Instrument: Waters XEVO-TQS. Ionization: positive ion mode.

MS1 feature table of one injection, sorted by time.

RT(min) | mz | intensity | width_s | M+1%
5.59 | 227.630 | 1.2e7 | 10 | -
5.59 | 293.201 | 1.2e7 | 22 | -
5.59 | 293.009 | 1.1e7 | 22 | -
5.59 | 292.817 | 1.0e7 | 22 | -
5.59 | 177.809 | 9.2e6 | 116 | -
5.59 | 293.393 | 8.6e6 | 27 | -
5.59 | 229.039 | 8.4e6 | 14 | -
5.59 | 278.538 | 8.1e6 | 110 | -
5.59 | 280.010 | 6.5e6 | 86 | -
5.59 | 280.075 | 5.9e6 | 106 | -
5.59 | 272.454 | 5.1e6 | 8 | -
5.59 | 128.626 | 4.8e6 | 16 | -
5.62 | 233.970 | 1.1e7 | 37 | -
5.62 | 279.498 | 9.4e6 | 75 | -
5.62 | 233.906 | 9.3e6 | 47 | -
5.62 | 233.714 | 9.3e6 | 45 | -
5.62 | 222.059 | 5.5e6 | 80 | -
5.62 | 251.451 | 4.4e6 | 35 | -
5.62 | 129.203 | 4.4e6 | 20 | -
5.62 | 69.002 | 4.1e6 | 143 | -
5.66 | 145.405 | 1.5e7 | 84 | -
5.66 | 178.001 | 1.2e7 | 96 | -
5.66 | 178.129 | 1.0e7 | 120 | -
5.66 | 234.034 | 8.8e6 | 45 | -
5.66 | 234.098 | 7.4e6 | 67 | -
5.66 | 234.226 | 6.8e6 | 49 | -
5.66 | 217.256 | 5.5e6 | 59 | -
5.66 | 178.514 | 5.3e6 | 10 | -
5.66 | 222.315 | 4.8e6 | 12 | -
5.66 | 222.379 | 4.4e6 | 39 | -
5.66 | 145.982 | 4.4e6 | 77 | -
5.66 | 68.874 | 4.2e6 | 37 | -
5.66 | 234.482 | 3.9e6 | 12 | -
5.66 | 146.174 | 3.8e6 | 33 | -
5.66 | 194.459 | 3.6e6 | 33 | -
5.66 | 219.882 | 3.2e6 | 8 | -
5.69 | 219.177 | 2.6e7 | 6 | -
5.69 | 219.241 | 2.2e7 | 8 | -
5.69 | 218.985 | 2.1e7 | 8 | -
5.69 | 219.113 | 2.0e7 | 6 | -
